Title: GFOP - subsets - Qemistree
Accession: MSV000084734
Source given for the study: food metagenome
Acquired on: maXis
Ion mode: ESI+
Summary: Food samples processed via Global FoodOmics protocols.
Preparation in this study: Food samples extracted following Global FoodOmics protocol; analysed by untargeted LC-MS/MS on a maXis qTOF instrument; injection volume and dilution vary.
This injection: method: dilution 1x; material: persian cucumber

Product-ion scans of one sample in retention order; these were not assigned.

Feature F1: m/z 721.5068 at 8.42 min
LARGE at m/z 721.5074.
SMALL at m/z 721.4071.

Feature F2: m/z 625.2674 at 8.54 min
LARGE at m/z 622.0288 623.0320.
SMALL at m/z 393.9708 413.9760 455.9878 475.9933 477.9885 540.0053 558.0159.

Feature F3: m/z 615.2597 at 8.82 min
LARGE at m/z 491.3755 539.2412 540.2446 612.9123.
SMALL at m/z 492.3699 541.2412 612.4160 613.4088.

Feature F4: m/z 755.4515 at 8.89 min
LARGE at m/z 137.0592 249.1867 277.1796 611.4293 612.4304.
SMALL at m/z 231.1744 278.1827 335.2563 351.2172 629.4352.

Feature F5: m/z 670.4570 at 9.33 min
LARGE at m/z 670.4565.
SMALL at m/z 117.0891 543.4147 622.0295.

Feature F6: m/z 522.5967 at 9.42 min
LARGE at m/z 522.5968.
SMALL at m/z 520.5878.

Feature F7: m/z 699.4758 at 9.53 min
LARGE at m/z 699.4790.
SMALL at m/z 117.0911 157.1035 175.1352 447.2919 575.5121 576.5013 603.5377.

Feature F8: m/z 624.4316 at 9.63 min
LARGE at m/z 622.0292.
SMALL at m/z 393.9701 475.9942 477.9892 540.0065 558.0159.

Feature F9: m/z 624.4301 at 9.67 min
LARGE at m/z 622.0289.
SMALL at m/z 475.9931 477.9888 540.0062 558.0161 621.3072 622.3122.

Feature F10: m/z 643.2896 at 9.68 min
LARGE at m/z 148.9969 519.4027 643.2897.
SMALL at m/z 497.4226 520.4044 640.4048.

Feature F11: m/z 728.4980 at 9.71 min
LARGE at m/z 728.4973.
SMALL at m/z 284.8116 389.2455 447.2931 505.3370 621.4218.

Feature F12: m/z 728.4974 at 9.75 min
LARGE at m/z 728.4987.
SMALL at m/z 337.1042 563.3749 601.5259 621.4204 627.4659 679.4711.

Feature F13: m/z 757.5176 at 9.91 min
LARGE at m/z 184.0743 629.4410 630.4404 755.4477 757.5184.
SMALL at m/z 185.0735 335.1822 351.2047 461.2612 505.3319.

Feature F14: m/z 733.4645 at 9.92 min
LARGE at m/z 137.0593 249.1857 277.1785 278.1844 313.2743 589.4463 590.4505.
SMALL at m/z 184.0747 295.1899 351.2153.

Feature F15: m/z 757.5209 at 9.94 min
LARGE at m/z 184.0732 629.4356 630.4402 755.4518 757.5186.
SMALL at m/z 335.1841 571.4401 621.4194 631.4462 647.4471.

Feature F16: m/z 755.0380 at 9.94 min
LARGE at m/z 184.0731 505.3315 629.4381 630.4423.
SMALL at m/z 317.1718 571.4418 572.4406 648.4545 679.4519.

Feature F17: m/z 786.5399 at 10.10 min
LARGE at m/z 184.0728 786.5397.
SMALL at m/z 184.0233 185.0767 447.2927 505.3328 621.4189 679.4655.

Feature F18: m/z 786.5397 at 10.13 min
LARGE at m/z 184.0722 786.5396.
SMALL at m/z 185.0749 277.1794 284.8159 447.2975 505.3343 563.3737 611.4352 612.4318.

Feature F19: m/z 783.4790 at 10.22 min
LARGE at m/z 137.0576 184.0733 277.1785 611.4346 612.4369 657.4704.
SMALL at m/z 249.1851 278.1851 295.1910 351.2173.

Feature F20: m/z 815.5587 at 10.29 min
LARGE at m/z 184.0736 815.5602.
SMALL at m/z 190.9006 447.2931 505.3391 621.4169 673.6119 687.6366 737.5115 813.5669.

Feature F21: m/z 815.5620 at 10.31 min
LARGE at m/z 815.5613.
SMALL at m/z 117.0906 157.1231 184.0731 203.0543 447.2881 505.3388 535.2667 673.6140 687.6196.

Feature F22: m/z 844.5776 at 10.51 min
LARGE at m/z 844.5801.
SMALL at m/z 184.0744 389.2475 447.2992 505.3362 563.3804 621.4227 622.4231 659.6021 737.5100.

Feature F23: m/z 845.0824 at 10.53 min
LARGE at m/z 845.0834.
SMALL at m/z 117.0906 447.2971 505.3330 621.4160 659.5984 660.6014 737.4960 795.5380 843.5681.

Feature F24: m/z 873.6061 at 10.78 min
LARGE at m/z 873.6027.
SMALL at m/z 157.1044 190.9006 203.0527 389.2504 447.3021 505.3363 563.3629 621.4169 679.4597.

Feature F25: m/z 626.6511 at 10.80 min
LARGE at m/z 541.0103 623.0331 624.0344.
SMALL at m/z 190.9028 394.9786 478.9944 540.0104 542.0061 559.0247 625.0358.

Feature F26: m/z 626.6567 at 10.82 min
LARGE at m/z 541.0120 623.0312 624.0350.
SMALL at m/z 190.9008 477.9900 478.9927 540.0027 542.0116 559.0192 625.0357.

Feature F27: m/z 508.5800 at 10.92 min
LARGE at m/z 508.5824.
SMALL at m/z 505.3383.

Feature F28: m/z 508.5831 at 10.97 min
LARGE at m/z 508.5837.
SMALL at m/z 203.0520.

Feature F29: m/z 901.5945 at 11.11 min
LARGE at m/z 901.5966.
SMALL at m/z 87.0443 200.1194 229.1422 417.2401 475.2853 591.3711 649.4080 707.4583 899.6053.

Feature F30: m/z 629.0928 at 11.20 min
LARGE at m/z 629.0928.
SMALL at m/z 190.8994 331.2061 351.2119 371.2436 409.2594 438.2981 447.2942 496.3399 621.4175.
